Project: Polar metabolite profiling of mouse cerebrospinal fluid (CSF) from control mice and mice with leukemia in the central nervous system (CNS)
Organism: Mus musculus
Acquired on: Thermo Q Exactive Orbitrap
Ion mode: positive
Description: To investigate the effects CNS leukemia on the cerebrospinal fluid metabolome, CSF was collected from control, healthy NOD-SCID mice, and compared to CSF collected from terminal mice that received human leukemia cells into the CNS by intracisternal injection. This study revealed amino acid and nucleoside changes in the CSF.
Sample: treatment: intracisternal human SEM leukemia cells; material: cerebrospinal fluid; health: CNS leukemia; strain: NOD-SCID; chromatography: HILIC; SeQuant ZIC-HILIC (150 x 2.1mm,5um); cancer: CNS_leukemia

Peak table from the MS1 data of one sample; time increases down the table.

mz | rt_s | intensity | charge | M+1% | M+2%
122.071 | 223 | 2.3e5 | - | - | -
233.085 | 223 | 2.2e5 | - | - | -
323.104 | 224 | 1.7e6 | 1 | 22 | -
248.076 | 224 | 1.1e6 | - | - | -
113.038 | 224 | 7.3e5 | - | - | -
375.091 | 224 | 3.8e5 | - | - | -
206.092 | 224 | 2.5e5 | - | - | -
81.045 | 226 | 1.1e6 | - | - | -
124.087 | 226 | 8.5e5 | - | - | -
157.030 | 226 | 4.9e5 | - | - | -
241.093 | 226 | 4.6e5 | - | - | -
342.081 | 226 | 3.6e5 | - | - | -
127.125 | 226 | 2.5e5 | - | - | -
572.008 | 226 | 2.5e5 | - | - | -
220.108 | 226 | 2.2e5 | - | - | -
252.034 | 226 | 2.1e5 | - | - | -
99.055 | 227 | 2.1e6 | - | - | -
115.039 | 227 | 1.9e6 | - | - | -
125.082 | 227 | 1.1e6 | - | - | -
141.102 | 227 | 6.7e5 | - | - | -
478.952 | 227 | 6.3e5 | - | - | -
182.117 | 227 | 6.2e5 | - | - | -
268.049 | 227 | 6.0e5 | - | - | -
395.088 | 227 | 4.7e5 | - | - | -
286.072 | 227 | 4.1e5 | - | - | -
278.144 | 227 | 3.0e5 | - | - | -
256.100 | 227 | 2.7e5 | - | - | -
328.102 | 227 | 2.5e5 | - | - | -
390.046 | 227 | 2.3e5 | - | - | -
277.081 | 227 | 1.9e5 | - | - | -
459.974 | 227 | 1.8e5 | - | - | -
235.007 | 229 | 8.3e5 | - | - | -
127.050 | 229 | 7.2e5 | - | - | -
158.190 | 229 | 6.1e5 | - | - | -
197.055 | 229 | 3.7e5 | - | - | -
373.019 | 229 | 2.7e5 | - | - | -
300.088 | 229 | 2.6e5 | - | - | -
194.117 | 229 | 2.4e5 | - | - | -
80.049 | 229 | 2.2e5 | - | - | -
291.070 | 230 | 9.6e5 | - | - | -
113.023 | 230 | 5.4e5 | - | - | -
229.064 | 230 | 4.9e5 | - | - | -
325.102 | 230 | 2.7e5 | - | - | -
198.087 | 230 | 2.5e5 | - | - | -
234.011 | 230 | 2.4e5 | - | - | -
150.055 | 232 | 1.6e6 | - | - | -
310.102 | 232 | 1.9e5 | - | - | -
96.044 | 232 | 1.7e5 | - | - | -
400.243 | 232 | 1.6e5 | - | - | -
229.118 | 234 | 8.9e5 | - | - | -
404.118 | 234 | 7.8e5 | - | - | -
155.045 | 234 | 6.6e5 | - | - | -
170.092 | 234 | 5.4e5 | - | - | -
345.081 | 234 | 4.6e5 | - | - | -
446.009 | 234 | 4.5e5 | - | - | -
200.103 | 234 | 3.8e5 | - | - | -
369.092 | 234 | 3.2e5 | - | - | -
205.082 | 234 | 2.2e5 | - | - | -
214.107 | 234 | 2.2e5 | - | - | -
312.118 | 234 | 2.1e5 | - | - | -
260.123 | 234 | 2.1e5 | - | - | -
132.102 | 234 | 2.1e5 | - | - | -
233.914 | 234 | 2.0e5 | - | - | -
211.107 | 234 | 1.7e5 | - | - | -
194.084 | 234 | 1.7e5 | - | - | -
215.074 | 234 | 1.7e5 | - | - | -
172.096 | 234 | 1.6e5 | - | - | -
236.102 | 234 | 1.5e5 | - | - | -
189.087 | 235 | 6.1e5 | - | - | -
121.039 | 235 | 3.7e5 | - | - | -
196.080 | 235 | 2.3e5 | - | - | -
320.097 | 235 | 1.9e5 | - | - | -
160.097 | 235 | 1.8e5 | - | - | -
287.095 | 235 | 1.6e5 | - | - | -
265.081 | 235 | 1.6e5 | - | - | -
191.164 | 235 | 1.6e5 | - | - | -
218.065 | 235 | 1.5e5 | - | - | -
150.112 | 237 | 2.0e6 | - | - | -
240.086 | 238 | 1.3e6 | - | - | -
175.082 | 238 | 2.7e5 | - | - | -
357.128 | 238 | 2.4e5 | - | - | -
103.955 | 238 | 1.8e5 | - | - | -
260.083 | 238 | 1.7e5 | - | - | -
322.103 | 238 | 1.7e5 | - | - | -
246.060 | 238 | 1.6e5 | - | - | -
140.034 | 238 | 1.4e5 | - | - | -
114.055 | 240 | 1.4e6 | - | - | -
268.103 | 240 | 7.5e5 | - | - | -
257.088 | 240 | 6.2e5 | - | - | -
172.066 | 240 | 5.2e5 | - | - | -
446.003 | 240 | 3.6e5 | - | - | -
231.133 | 240 | 2.6e5 | - | - | -
206.066 | 240 | 1.6e5 | - | - | -
410.940 | 242 | 8.4e5 | - | - | -
260.076 | 242 | 7.2e5 | - | - | -
172.052 | 242 | 7.0e5 | - | - | -
201.095 | 242 | 3.0e5 | - | - | -
362.107 | 242 | 2.3e5 | - | - | -
275.075 | 242 | 2.3e5 | - | - | -
228.105 | 242 | 2.1e5 | - | - | -
235.912 | 242 | 1.6e5 | - | - | -
154.073 | 242 | 1.6e5 | - | - | -
278.112 | 242 | 1.4e5 | - | - | -
160.133 | 243 | 1.6e6 | 1 | 10 | -
179.081 | 243 | 8.0e5 | - | - | -
257.065 | 243 | 7.7e5 | - | - | -
241.150 | 243 | 4.9e5 | - | - | -
177.095 | 243 | 4.1e5 | - | - | -
257.094 | 243 | 3.4e5 | - | - | -
256.964 | 243 | 1.9e5 | - | - | -
203.074 | 243 | 1.9e5 | - | - | -
326.086 | 243 | 1.9e5 | - | - | -
180.102 | 243 | 1.7e5 | - | - | -
354.074 | 243 | 1.5e5 | - | - | -
104.070 | 245 | 2.2e6 | - | - | -
172.068 | 245 | 6.6e5 | - | - | -
301.139 | 245 | 4.4e5 | - | - | -
152.070 | 245 | 2.1e5 | - | - | -
198.056 | 245 | 2.0e5 | - | - | -
258.115 | 245 | 1.8e5 | - | - | -
87.092 | 245 | 1.8e5 | - | - | -
282.118 | 245 | 1.6e5 | - | - | -
217.081 | 246 | 1.4e6 | - | - | -
173.057 | 246 | 3.2e5 | - | - | -
172.120 | 246 | 2.3e5 | - | - | -
325.130 | 246 | 1.8e5 | - | - | -
189.123 | 246 | 1.5e5 | - | - | -
230.065 | 248 | 2.2e6 | 1 | 14 | -
252.107 | 248 | 1.4e6 | 1 | 11 | -
341.097 | 248 | 1.3e6 | 1 | 19 | -
258.073 | 248 | 7.9e5 | - | - | -
206.083 | 248 | 4.1e5 | - | - | -
155.053 | 248 | 3.5e5 | - | - | -
282.060 | 248 | 3.5e5 | - | - | -
191.081 | 248 | 3.2e5 | - | - | -
352.065 | 248 | 3.1e5 | - | - | -
164.082 | 248 | 2.5e5 | - | - | -
172.050 | 248 | 2.4e5 | - | - | -
250.037 | 248 | 2.2e5 | - | - | -
502.003 | 248 | 1.7e5 | - | - | -
172.072 | 248 | 1.6e5 | - | - | -
284.060 | 248 | 1.5e5 | - | - | -
216.100 | 248 | 1.4e5 | - | - | -
265.062 | 248 | 1.4e5 | - | - | -
112.050 | 249 | 8.1e5 | - | - | -
258.108 | 249 | 4.2e5 | - | - | -
118.050 | 249 | 3.9e5 | - | - | -
413.136 | 249 | 3.1e5 | - | - | -
214.118 | 249 | 2.8e5 | - | - | -
184.080 | 249 | 1.7e5 | - | - | -
210.076 | 249 | 1.7e5 | - | - | -
158.154 | 249 | 1.3e5 | - | - | -
74.060 | 251 | 2.3e6 | - | - | -
151.086 | 251 | 9.0e5 | - | - | -
126.066 | 251 | 2.0e5 | - | - | -
139.058 | 251 | 1.6e5 | - | - | -
163.050 | 251 | 1.6e5 | - | - | -
175.079 | 253 | 9.1e5 | - | - | -
257.062 | 253 | 8.6e5 | - | - | -
256.966 | 253 | 2.1e5 | - | - | -
97.076 | 253 | 1.8e5 | - | - | -
210.196 | 253 | 1.6e5 | - | - | -
185.044 | 254 | 4.0e5 | - | - | -
168.113 | 254 | 2.4e5 | - | - | -
217.104 | 254 | 2.1e5 | - | - | -
383.217 | 254 | 1.8e5 | - | - | -
168.089 | 254 | 1.3e5 | - | - | -
300.071 | 256 | 6.0e5 | - | - | -
143.089 | 256 | 5.4e5 | - | - | -
331.130 | 256 | 3.7e5 | - | - | -
247.081 | 256 | 3.2e5 | - | - | -
245.149 | 256 | 2.9e5 | - | - | -
180.078 | 256 | 2.4e5 | - | - | -
94.052 | 256 | 2.2e5 | - | - | -
184.206 | 256 | 1.9e5 | - | - | -
191.164 | 256 | 1.7e5 | - | - | -
203.055 | 257 | 1.4e6 | - | - | -
143.075 | 257 | 1.2e6 | - | - | -
242.065 | 257 | 7.0e5 | - | - | -
355.074 | 257 | 3.4e5 | - | - | -
238.092 | 257 | 3.1e5 | - | - | -
843.945 | 257 | 3.0e5 | - | - | -
180.077 | 257 | 2.9e5 | - | - | -
459.974 | 257 | 1.9e5 | - | - | -
164.055 | 257 | 1.6e5 | - | - | -
218.065 | 257 | 1.5e5 | - | - | -
332.116 | 257 | 1.5e5 | - | - | -
164.091 | 259 | 6.8e5 | - | - | -
143.073 | 259 | 4.4e5 | - | - | -
271.092 | 261 | 1.1e6 | - | - | -
262.201 | 261 | 5.4e5 | - | - | -
143.126 | 261 | 4.9e5 | - | - | -
302.086 | 261 | 4.1e5 | - | - | -
257.186 | 261 | 2.2e5 | - | - | -
297.116 | 261 | 1.3e5 | - | - | -
134.117 | 262 | 1.8e5 | - | - | -
111.044 | 262 | 1.5e5 | - | - | -
112.039 | 264 | 1.6e6 | - | - | -
143.076 | 264 | 1.5e6 | - | - | -
143.086 | 264 | 1.4e6 | - | - | -
220.081 | 264 | 1.2e6 | - | - | -
187.071 | 264 | 1.1e6 | - | - | -
287.076 | 264 | 8.5e5 | - | - | -
245.076 | 264 | 4.5e5 | - | - | -
139.039 | 264 | 3.0e5 | - | - | -
269.076 | 264 | 2.7e5 | - | - | -
112.063 | 264 | 2.1e5 | - | - | -
204.105 | 264 | 2.1e5 | - | - | -
869.942 | 264 | 2.0e5 | - | - | -
358.112 | 264 | 1.7e5 | - | - | -
401.082 | 264 | 1.6e5 | - | - | -
144.078 | 265 | 1.7e6 | - | - | -
841.948 | 265 | 9.3e5 | 1 | 52 | -
303.070 | 265 | 6.3e5 | - | - | -
288.126 | 265 | 4.8e5 | - | - | -
221.058 | 265 | 3.1e5 | - | - | -
602.019 | 265 | 2.8e5 | - | - | -
269.065 | 265 | 2.1e5 | - | - | -
80.049 | 265 | 2.1e5 | - | - | -
411.943 | 265 | 2.0e5 | - | - | -
158.044 | 265 | 1.7e5 | - | - | -
130.052 | 265 | 1.5e5 | - | - | -
126.068 | 265 | 1.4e5 | - | - | -
107.060 | 267 | 1.9e6 | 1 | 6 | -
143.087 | 267 | 1.3e6 | - | - | -
157.049 | 267 | 6.4e5 | - | - | -
143.036 | 267 | 4.6e5 | - | - | -
440.148 | 267 | 2.4e5 | - | - | -
271.128 | 267 | 2.2e5 | - | - | -
298.120 | 267 | 1.7e5 | - | - | -
375.091 | 267 | 1.4e5 | - | - | -
322.103 | 267 | 1.3e5 | - | - | -
143.035 | 268 | 5.2e5 | - | - | -
449.968 | 268 | 3.5e5 | - | - | -
446.003 | 268 | 2.7e5 | - | - | -
570.046 | 268 | 2.3e5 | - | - | -
82.052 | 268 | 2.2e5 | - | - | -
152.056 | 268 | 1.7e5 | - | - | -
272.123 | 268 | 1.6e5 | - | - | -
314.134 | 268 | 1.5e5 | - | - | -
228.092 | 268 | 1.4e5 | - | - | -
210.076 | 268 | 1.3e5 | - | - | -
178.071 | 270 | 2.8e5 | - | - | -
115.086 | 270 | 2.5e5 | - | - | -
299.104 | 270 | 2.4e5 | - | - | -
312.118 | 270 | 1.9e5 | - | - | -
241.118 | 270 | 1.5e5 | - | - | -
285.060 | 270 | 1.5e5 | - | - | -
356.097 | 270 | 1.5e5 | - | - | -
260.112 | 270 | 1.4e5 | - | - | -
119.089 | 270 | 1.4e5 | - | - | -
308.097 | 270 | 1.3e5 | - | - | -
243.049 | 272 | 9.1e5 | - | - | -
184.108 | 272 | 7.4e5 | - | - | -
199.071 | 272 | 6.3e5 | - | - | -
210.133 | 272 | 3.4e5 | - | - | -
294.112 | 272 | 2.9e5 | - | - | -
113.023 | 272 | 2.3e5 | - | - | -
140.126 | 272 | 1.4e5 | - | - | -
204.058 | 272 | 1.4e5 | - | - | -
145.097 | 272 | 1.3e5 | - | - | -
166.072 | 273 | 2.0e6 | 1 | 9 | -
295.109 | 273 | 1.6e6 | 1 | 15 | -
126.074 | 273 | 1.5e6 | - | - | -
218.138 | 273 | 1.2e6 | - | - | -
115.063 | 273 | 5.8e5 | - | - | -
122.060 | 273 | 2.9e5 | - | - | -
200.103 | 273 | 2.1e5 | - | - | -
137.046 | 273 | 1.9e5 | - | - | -
457.144 | 273 | 1.7e5 | - | - | -
259.044 | 273 | 1.7e5 | - | - | -
238.118 | 273 | 1.5e5 | - | - | -
350.107 | 273 | 1.5e5 | - | - | -
215.074 | 273 | 1.4e5 | - | - | -
224.055 | 275 | 1.3e6 | - | - | -
158.081 | 275 | 1.1e6 | - | - | -
128.034 | 275 | 9.1e5 | - | - | -
168.174 | 275 | 2.0e5 | - | - | -
231.069 | 275 | 1.6e5 | - | - | -
145.049 | 275 | 1.5e5 | - | - | -
378.074 | 275 | 1.4e5 | - | - | -
193.060 | 275 | 1.4e5 | - | - | -
159.149 | 275 | 1.3e5 | - | - | -
129.104 | 276 | 1.1e6 | - | - | -
258.169 | 276 | 5.2e5 | - | - | -
114.070 | 276 | 3.2e5 | - | - | -
296.076 | 276 | 1.8e5 | - | - | -
400.243 | 276 | 1.4e5 | - | - | -
285.071 | 276 | 1.4e5 | - | - | -
332.116 | 276 | 1.3e5 | - | - | -
200.055 | 278 | 4.5e5 | - | - | -
257.058 | 278 | 3.0e5 | - | - | -
181.060 | 278 | 2.1e5 | - | - | -
256.966 | 278 | 2.1e5 | - | - | -
136.039 | 278 | 1.9e5 | - | - | -
125.075 | 278 | 1.8e5 | - | - | -
118.082 | 278 | 1.7e5 | - | - | -
213.106 | 278 | 1.6e5 | - | - | -
591.055 | 278 | 1.6e5 | - | - | -
112.058 | 278 | 1.5e5 | - | - | -
576.003 | 278 | 1.5e5 | - | - | -
222.068 | 278 | 1.3e5 | - | - | -
420.955 | 278 | 1.3e5 | - | - | -
320.096 | 278 | 1.3e5 | - | - | -
157.061 | 280 | 1.6e6 | - | - | -
164.082 | 280 | 7.1e5 | - | - | -
118.088 | 280 | 6.2e5 | - | - | -
272.076 | 280 | 6.2e5 | - | - | -
221.121 | 280 | 5.1e5 | - | - | -
143.053 | 280 | 2.6e5 | - | - | -
215.139 | 280 | 2.3e5 | - | - | -
413.099 | 280 | 2.1e5 | - | - | -
401.070 | 280 | 1.5e5 | - | - | -
257.094 | 281 | 2.9e5 | - | - | -
114.069 | 281 | 2.0e5 | - | - | -
278.086 | 283 | 2.4e6 | 1 | 13 | -
216.086 | 283 | 1.2e6 | 1 | 13 | -
140.143 | 283 | 7.7e5 | - | - | -
243.060 | 283 | 5.7e5 | - | - | -
286.139 | 283 | 4.2e5 | - | - | -
242.157 | 283 | 2.7e5 | - | - | -
210.043 | 283 | 2.3e5 | - | - | -
257.185 | 283 | 2.1e5 | - | - | -
228.098 | 283 | 1.6e5 | - | - | -
227.113 | 283 | 1.5e5 | - | - | -
260.084 | 283 | 1.4e5 | - | - | -
325.102 | 283 | 1.2e5 | - | - | -
213.196 | 284 | 2.4e5 | - | - | -
192.077 | 284 | 1.6e5 | - | - | -
418.006 | 284 | 1.4e5 | - | - | -
304.102 | 286 | 5.8e5 | - | - | -
241.154 | 287 | 2.0e6 | - | - | -
193.060 | 287 | 1.6e5 | - | - | -
138.055 | 289 | 2.5e6 | 1 | 7 | -
229.154 | 289 | 2.0e6 | 1 | 13 | -
322.112 | 289 | 3.3e5 | - | - | -
298.113 | 289 | 2.4e5 | - | - | -
342.100 | 289 | 1.7e5 | - | - | -
247.092 | 291 | 1.2e6 | 1 | 14 | -
165.066 | 291 | 1.1e6 | - | - | -
334.112 | 291 | 1.1e6 | - | - | -
154.097 | 291 | 8.2e5 | - | - | -
140.107 | 291 | 5.1e5 | - | - | -
146.117 | 291 | 3.4e5 | - | - | -
282.117 | 291 | 2.0e5 | - | - | -
72.044 | 291 | 1.6e5 | - | - | -
108.044 | 291 | 1.4e5 | - | - | -
119.060 | 291 | 1.2e5 | - | - | -
120.102 | 292 | 1.9e6 | - | - | -
301.102 | 292 | 6.9e5 | - | - | -
491.982 | 292 | 3.6e5 | - | - | -
233.091 | 292 | 3.4e5 | - | - | -
233.113 | 294 | 7.0e5 | - | - | -
206.044 | 294 | 5.0e5 | - | - | -
186.087 | 294 | 1.8e5 | - | - | -
182.044 | 294 | 1.6e5 | - | - | -
120.044 | 294 | 1.6e5 | - | - | -
181.053 | 294 | 1.4e5 | - | - | -
174.107 | 295 | 1.7e5 | - | - | -
314.134 | 295 | 1.6e5 | - | - | -
144.081 | 295 | 1.6e5 | - | - | -
335.116 | 295 | 1.6e5 | - | - | -
459.974 | 295 | 1.5e5 | - | - | -
336.022 | 295 | 1.3e5 | - | - | -
301.138 | 297 | 1.7e6 | 1 | 16 | -
217.140 | 297 | 5.0e5 | - | - | -
103.054 | 297 | 3.0e5 | - | - | -
158.090 | 297 | 2.9e5 | - | - | -
176.121 | 297 | 2.9e5 | - | - | -
207.105 | 297 | 2.3e5 | - | - | -
154.159 | 297 | 2.1e5 | - | - | -
283.128 | 297 | 2.0e5 | - | - | -
149.060 | 297 | 1.9e5 | - | - | -
284.123 | 297 | 1.5e5 | - | - | -
275.094 | 297 | 1.4e5 | - | - | -
245.084 | 297 | 1.2e5 | - | - | -
128.101 | 299 | 1.5e6 | - | - | -
118.065 | 299 | 3.8e5 | - | - | -
245.059 | 299 | 3.8e5 | - | - | -
140.079 | 299 | 3.0e5 | - | - | -
169.084 | 299 | 2.5e5 | - | - | -
178.117 | 299 | 1.9e5 | - | - | -
222.097 | 300 | 2.3e6 | - | - | -
240.078 | 300 | 1.1e6 | - | - | -
221.092 | 300 | 8.5e5 | - | - | -
373.123 | 300 | 5.4e5 | - | - | -
199.116 | 300 | 3.2e5 | - | - | -
176.105 | 300 | 2.7e5 | - | - | -
129.099 | 300 | 2.0e5 | - | - | -
244.128 | 300 | 1.5e5 | - | - | -
190.086 | 300 | 1.4e5 | - | - | -
168.113 | 300 | 1.2e5 | - | - | -
111.081 | 302 | 9.7e5 | - | - | -
124.085 | 302 | 4.2e5 | - | - | -
241.127 | 302 | 2.6e5 | - | - | -
305.086 | 302 | 2.3e5 | - | - | -
291.118 | 302 | 2.0e5 | - | - | -
175.116 | 302 | 2.0e5 | - | - | -
207.112 | 302 | 1.9e5 | - | - | -
128.107 | 302 | 1.4e5 | - | - | -
